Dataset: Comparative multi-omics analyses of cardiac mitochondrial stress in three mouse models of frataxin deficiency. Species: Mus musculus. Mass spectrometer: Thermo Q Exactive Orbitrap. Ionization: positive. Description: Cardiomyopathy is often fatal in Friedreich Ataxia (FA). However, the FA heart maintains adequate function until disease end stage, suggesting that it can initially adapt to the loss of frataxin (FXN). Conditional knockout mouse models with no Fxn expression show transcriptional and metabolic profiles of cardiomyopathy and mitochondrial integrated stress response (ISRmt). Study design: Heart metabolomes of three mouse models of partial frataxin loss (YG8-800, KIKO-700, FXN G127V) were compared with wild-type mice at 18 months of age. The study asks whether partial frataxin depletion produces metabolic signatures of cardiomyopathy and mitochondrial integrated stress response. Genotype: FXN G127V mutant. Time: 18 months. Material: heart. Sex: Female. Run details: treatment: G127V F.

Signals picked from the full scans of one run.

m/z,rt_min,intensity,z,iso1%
302.215,2.93,1.1e5,-,-
252.159,2.93,7.7e4,-,-
376.223,2.93,5.1e4,-,-
210.113,2.93,4.9e4,-,-
200.092,2.93,4.0e4,-,-
372.274,2.93,4.0e4,-,-
312.217,2.93,3.7e4,-,-
503.294,2.93,3.6e4,-,-
232.191,2.93,3.2e4,-,-
226.180,2.96,4.1e5,-,-
196.154,2.96,3.7e5,-,-
130.086,2.96,2.3e5,-,-
300.201,2.96,1.9e5,-,-
266.173,2.96,1.4e5,-,-
262.074,2.96,1.4e5,-,-
111.092,2.96,1.0e5,-,-
310.199,2.96,8.3e4,-,-
245.186,2.96,8.0e4,-,-
300.217,2.96,7.8e4,-,-
302.244,2.96,7.0e4,-,-
190.107,2.96,6.6e4,-,-
432.333,2.96,6.2e4,-,-
198.185,2.96,5.8e4,-,-
89.060,2.96,5.7e4,-,-
161.071,2.96,5.6e4,-,-
196.097,2.96,5.6e4,-,-
284.056,2.96,5.6e4,-,-
85.028,2.96,5.1e4,-,-
112.076,2.96,5.0e4,-,-
291.155,2.96,4.6e4,-,-
428.301,2.96,4.5e4,-,-
170.118,2.96,4.0e4,-,-
253.143,2.96,4.0e4,-,-
140.070,2.96,3.6e4,-,-
131.082,2.98,4.0e5,-,-
264.232,2.98,2.9e5,1,19
161.092,2.98,2.8e5,-,-
190.180,2.98,1.8e5,-,-
404.301,2.98,1.7e5,-,-
342.239,2.98,1.2e5,-,-
402.285,2.98,1.1e5,-,-
169.134,2.98,1.1e5,-,-
534.312,2.98,7.9e4,-,-
248.164,2.98,7.3e4,-,-
356.243,2.98,6.8e4,-,-
346.259,2.98,5.8e4,-,-
711.291,2.98,5.0e4,-,-
308.258,2.98,4.9e4,-,-
122.547,2.98,4.4e4,-,-
206.140,2.98,4.3e4,-,-
202.107,2.98,4.3e4,-,-
203.103,2.98,4.0e4,-,-
222.149,2.98,3.9e4,-,-
232.154,2.98,3.4e4,-,-
298.186,2.98,3.3e4,-,-
278.248,2.98,3.3e4,-,-
330.227,3.00,2.8e5,1,17
265.139,3.00,2.1e5,-,-
274.184,3.00,1.8e5,1,18
155.118,3.00,1.7e5,-,-
284.186,3.00,1.3e5,-,-
127.087,3.00,1.1e5,-,-
323.225,3.00,9.3e4,-,-
533.326,3.00,8.6e4,-,-
490.286,3.00,8.6e4,-,-
353.232,3.00,6.5e4,-,-
316.212,3.00,6.2e4,-,-
225.133,3.00,5.7e4,-,-
344.189,3.00,4.9e4,-,-
328.212,3.00,4.6e4,-,-
157.097,3.00,4.4e4,-,-
230.175,3.00,4.2e4,-,-
388.215,3.00,3.7e4,-,-
663.290,3.00,3.4e4,-,-
583.255,3.02,5.4e4,-,-
270.191,3.02,3.9e4,-,-
165.114,3.04,1.3e5,-,-
183.113,3.04,6.2e4,-,-
234.149,3.04,4.8e4,-,-
162.113,3.06,3.3e5,-,-
192.945,3.09,4.1e4,-,-
272.186,3.15,5.5e4,-,-
416.373,3.15,3.6e4,-,-
250.217,3.17,7.1e4,-,-
299.101,3.17,5.4e4,-,-
433.005,3.17,4.0e4,-,-
446.260,3.20,4.6e4,-,-
218.970,3.22,8.1e4,-,-
259.996,3.26,5.0e4,-,-
206.190,3.28,8.7e4,-,-
211.119,3.28,5.2e4,-,-
74.071,3.28,4.9e4,-,-
152.022,3.28,4.8e4,-,-
87.092,3.28,4.0e4,-,-
209.052,3.28,3.9e4,-,-
218.139,3.28,3.7e4,-,-
146.060,3.28,3.6e4,-,-
215.125,3.28,3.3e4,-,-
260.200,3.30,5.1e4,-,-
115.123,3.30,4.1e4,-,-
338.051,3.33,4.2e5,1,18
162.055,3.35,6.3e4,-,-
123.048,3.35,5.3e4,-,-
140.143,3.35,4.3e4,-,-
123.051,3.37,3.0e5,-,-
114.062,3.37,4.5e4,-,-
198.011,3.39,7.2e4,-,-
340.047,3.39,4.4e4,-,-
125.060,3.41,9.7e4,-,-
196.993,3.41,4.6e4,-,-
382.015,3.41,3.7e4,-,-
124.062,3.43,4.1e4,-,-
140.071,3.43,3.6e4,-,-
360.033,3.45,7.0e4,-,-
119.060,3.48,1.5e5,-,-
97.076,3.48,1.1e5,-,-
256.175,3.48,3.5e4,-,-
550.629,3.50,4.9e4,1,53
433.005,3.50,3.7e4,-,-
204.087,3.50,3.6e4,-,-
164.082,3.52,3.2e5,1,8
79.041,3.52,5.9e4,-,-
328.223,3.52,5.4e4,-,-
260.197,3.52,4.6e4,-,-
124.052,3.54,2.9e5,1,10
220.170,3.54,6.3e4,-,-
282.168,3.56,4.9e4,-,-
172.040,3.58,1.5e5,-,-
202.180,3.58,1.4e5,-,-
123.061,3.61,1.9e5,-,-
123.062,3.61,8.2e4,-,-
192.175,3.63,1.6e5,1,17
175.048,3.63,1.3e5,-,-
393.298,3.63,5.5e4,-,-
177.066,3.65,1.6e5,1,12
154.050,3.67,1.7e5,-,-
236.201,3.67,5.0e4,-,-
136.039,3.67,3.9e4,-,-
168.102,3.67,3.3e4,-,-
222.097,3.69,1.1e5,-,-
146.087,3.69,6.2e4,-,-
323.038,3.69,5.9e4,-,-
146.076,3.69,5.3e4,-,-
271.152,3.69,3.5e4,-,-
231.143,3.69,3.4e4,-,-
262.216,3.69,3.3e4,-,-
280.227,3.71,6.0e4,-,-
146.077,3.71,4.1e4,-,-
154.086,3.71,4.0e4,-,-
265.079,3.71,3.6e4,-,-
150.058,3.74,4.4e5,-,-
268.998,3.74,1.9e5,-,-
195.117,3.74,7.8e4,-,-
278.211,3.74,3.5e4,-,-
170.092,3.74,3.5e4,-,-
104.992,3.76,2.6e5,-,-
133.076,3.76,4.4e4,-,-
208.112,3.76,4.0e4,-,-
167.093,3.82,9.1e4,-,-
147.076,3.82,7.1e4,-,-
259.173,3.82,6.4e4,-,-
402.233,3.82,5.8e4,-,-
150.091,3.85,2.7e5,-,-
154.098,3.85,1.4e5,-,-
141.102,3.85,7.4e4,-,-
208.118,3.85,7.0e4,-,-
140.070,3.85,4.0e4,-,-
126.128,3.87,1.1e5,-,-
134.071,3.87,3.6e4,-,-
107.967,3.91,1.4e5,-,-
221.137,3.93,4.3e4,-,-
146.118,3.96,1.9e5,-,-
307.150,3.98,3.6e4,-,-
250.093,4.00,2.6e5,1,11
148.993,4.00,9.4e4,-,-
222.116,4.00,8.8e4,-,-
80.948,4.00,5.8e4,-,-
165.926,4.00,4.2e4,-,-
258.170,4.02,4.3e5,-,-
178.159,4.02,1.1e5,-,-
220.133,4.04,2.9e5,-,-
305.215,4.04,1.4e5,-,-
323.145,4.04,5.5e4,-,-
114.062,4.04,3.7e4,-,-
193.109,4.07,6.1e4,-,-
222.185,4.09,2.6e5,1,18
259.129,4.09,5.5e4,-,-
164.092,4.11,4.4e5,1,6
122.547,4.13,5.8e4,-,-
168.077,4.13,4.9e4,-,-
102.034,4.13,4.0e4,-,-
140.071,4.15,3.5e4,-,-
140.082,4.18,6.3e4,-,-
192.138,4.18,4.2e4,-,-
266.211,4.20,1.0e5,-,-
151.062,4.26,1.0e5,-,-
225.030,4.29,1.0e5,-,-
268.998,4.31,1.9e5,-,-
188.092,4.31,1.2e5,-,-
188.143,4.33,7.4e4,-,-
207.124,4.33,5.2e4,-,-
176.082,4.33,4.2e4,-,-
358.207,4.35,1.0e5,-,-
271.166,4.35,3.8e4,-,-
128.071,4.37,3.8e5,1,8
132.077,4.37,1.2e5,-,-
206.102,4.37,6.7e4,-,-
177.089,4.40,5.7e4,-,-
174.149,4.42,1.3e5,-,-
254.118,4.42,1.2e5,-,-
208.170,4.42,1.1e5,-,-
128.082,4.42,4.5e4,-,-
114.062,4.42,3.5e4,-,-
148.097,4.44,2.3e5,1,8
176.084,4.44,9.7e4,-,-
178.096,4.44,8.6e4,-,-
158.075,4.44,4.2e4,-,-
176.102,4.44,3.9e4,-,-
164.144,4.48,2.6e5,-,-
208.118,4.53,1.2e5,-,-
230.154,4.53,5.0e4,-,-
219.145,4.53,4.2e4,-,-
161.092,4.55,1.1e5,-,-
232.118,4.55,6.6e4,-,-
183.074,4.55,6.4e4,-,-
252.109,4.57,1.2e5,-,-
280.154,4.57,4.7e4,-,-
214.159,4.57,4.0e4,-,-
168.066,4.59,8.3e4,-,-
96.064,4.59,5.1e4,-,-
105.042,4.61,4.0e5,1,5
200.139,4.61,3.1e5,1,13
300.180,4.61,3.8e4,-,-
145.097,4.61,3.7e4,-,-
114.062,4.64,4.4e4,-,-
153.090,4.64,3.6e4,-,-
113.071,4.66,1.1e5,-,-
252.196,4.66,6.0e4,-,-
309.022,4.66,4.0e4,-,-
263.139,4.66,3.2e4,-,-
328.212,4.72,1.0e5,1,21
114.063,4.72,3.8e4,-,-
348.238,4.72,3.2e4,-,-
212.059,4.75,1.7e5,-,-
178.123,4.75,1.4e5,-,-
210.112,4.75,4.6e4,-,-
184.003,4.75,3.2e4,-,-
206.118,4.77,2.8e5,-,-
154.061,4.81,7.5e4,-,-
150.078,4.83,3.4e4,-,-
286.103,4.86,6.0e4,-,-
186.128,4.88,2.2e5,1,18
208.088,4.88,7.7e4,-,-
280.175,4.90,4.4e5,1,14
194.154,4.90,1.0e5,-,-
199.144,4.90,6.3e4,-,-
293.170,4.90,4.9e4,-,-
273.073,4.90,4.6e4,-,-
199.080,4.90,3.5e4,-,-
262.084,4.94,5.6e4,-,-
290.196,4.94,4.5e4,-,-
238.180,4.96,2.2e5,-,-
253.158,4.96,1.8e5,1,21
314.181,4.96,1.7e5,-,-
174.185,4.96,1.4e5,-,-
298.155,4.96,1.3e5,-,-
266.153,4.96,1.3e5,1,17
245.113,4.96,1.0e5,-,-
208.092,4.96,9.7e4,-,-
342.212,4.96,7.2e4,-,-
319.136,4.96,6.1e4,-,-
226.130,4.96,3.9e4,-,-
173.081,4.99,3.6e5,-,-
208.111,4.99,1.3e5,-,-
155.070,4.99,8.3e4,-,-
187.108,4.99,6.7e4,-,-
331.117,4.99,4.3e4,-,-
268.038,4.99,4.0e4,-,-
128.018,4.99,3.3e4,-,-
415.193,5.01,3.3e5,1,19
271.109,5.01,2.9e5,1,14
347.095,5.01,6.8e4,-,-
83.085,5.01,4.0e4,-,-
288.040,5.01,3.6e4,-,-
225.127,5.03,4.5e5,-,-
437.175,5.03,1.9e5,1,20
209.099,5.03,1.2e5,-,-
288.180,5.03,1.2e5,1,18
151.061,5.03,5.5e4,-,-
328.100,5.03,4.9e4,-,-
297.154,5.03,4.4e4,-,-
644.268,5.03,3.4e4,-,-
252.064,5.05,3.1e5,1,12
293.090,5.05,1.3e5,-,-
246.056,5.05,1.0e5,-,-
85.028,5.05,8.0e4,-,-
315.060,5.05,6.5e4,-,-
364.077,5.05,6.3e4,-,-
298.165,5.05,5.4e4,-,-
459.157,5.05,4.0e4,-,-
220.137,5.07,1.2e5,-,-
337.041,5.07,4.5e4,-,-
269.080,5.09,7.6e4,-,-
166.107,5.09,4.2e4,-,-
172.094,5.11,1.2e5,-,-
247.004,5.11,4.1e4,-,-
150.128,5.13,3.3e5,1,14
610.184,5.13,4.3e4,-,-
233.173,5.13,3.9e4,-,-
195.063,5.13,3.6e4,-,-
833.240,5.13,3.3e4,-,-
82.053,5.16,4.6e5,-,-
123.092,5.16,5.5e4,-,-
310.113,5.16,4.1e4,-,-
232.185,5.16,3.6e4,-,-
475.197,5.18,1.9e5,1,29
300.192,5.18,6.3e4,-,-
186.113,5.18,4.7e4,-,-
463.301,5.18,4.6e4,-,-
126.128,5.18,3.4e4,-,-
140.002,5.20,2.1e5,-,-
232.173,5.20,1.0e5,-,-
192.087,5.20,8.4e4,-,-
232.132,5.20,7.0e4,-,-
144.138,5.20,6.2e4,-,-
144.102,5.22,1.0e5,-,-
71.049,5.22,5.8e4,-,-
216.139,5.22,5.7e4,-,-
188.107,5.22,4.8e4,-,-
233.152,5.24,2.8e5,-,-
85.028,5.24,1.5e5,-,-
332.095,5.24,4.3e4,-,-
114.070,5.24,4.0e4,-,-
266.175,5.24,3.9e4,-,-
327.008,5.24,3.8e4,-,-
172.112,5.26,9.7e4,-,-
186.091,5.26,4.2e4,-,-
208.118,5.28,8.9e4,-,-
218.186,5.28,7.8e4,-,-
309.131,5.28,5.5e4,-,-
222.149,5.28,5.0e4,-,-
136.068,5.28,4.8e4,-,-
353.069,5.28,4.6e4,-,-
284.165,5.28,4.2e4,-,-
372.076,5.30,1.3e5,-,-
262.128,5.30,1.3e5,-,-
352.092,5.30,7.8e4,-,-
128.046,5.30,4.2e4,-,-
405.036,5.30,4.1e4,-,-
661.199,5.30,3.4e4,-,-
104.107,5.32,2.9e5,-,-
268.123,5.32,2.4e5,-,-
291.090,5.32,6.5e4,-,-
164.107,5.32,5.9e4,-,-
573.147,5.32,5.5e4,-,-
101.107,5.32,5.1e4,-,-
294.100,5.32,4.9e4,-,-
634.171,5.32,4.3e4,-,-
408.053,5.32,4.1e4,-,-
832.240,5.32,3.8e4,-,-
170.970,5.32,3.8e4,-,-
239.184,5.32,3.7e4,-,-
223.108,5.32,3.7e4,-,-
330.202,5.34,5.6e4,-,-
413.103,5.34,5.6e4,-,-
611.121,5.34,5.5e4,-,-
429.080,5.34,4.5e4,-,-
224.029,5.34,3.7e4,-,-
369.046,5.34,3.3e4,-,-
268.080,5.36,1.1e5,-,-
158.165,5.36,1.0e5,-,-
136.048,5.36,8.8e4,-,-
424.031,5.36,7.9e4,-,-
105.042,5.38,4.6e5,-,-
407.099,5.38,3.2e5,-,-
410.073,5.38,1.4e5,-,-
177.088,5.38,1.3e5,-,-
116.143,5.38,8.0e4,-,-
145.134,5.38,4.5e4,-,-
617.191,5.38,4.2e4,-,-
195.088,5.38,4.1e4,-,-
120.081,5.38,4.0e4,-,-
250.051,5.38,3.8e4,-,-
389.058,5.38,3.7e4,-,-
350.094,5.40,4.3e5,1,23
164.092,5.40,2.9e5,1,5
479.192,5.40,1.9e5,1,21
633.169,5.40,1.5e5,-,-
609.125,5.40,1.3e5,1,31
119.035,5.40,9.1e4,-,-
271.111,5.40,7.8e4,-,-
225.110,5.40,7.0e4,-,-
557.169,5.40,6.9e4,-,-
636.143,5.40,6.6e4,-,-
399.986,5.40,6.3e4,-,-
454.024,5.40,5.5e4,-,-
227.223,5.40,4.9e4,-,-
73.028,5.40,4.7e4,-,-
182.190,5.40,4.6e4,-,-
401.983,5.40,4.4e4,-,-
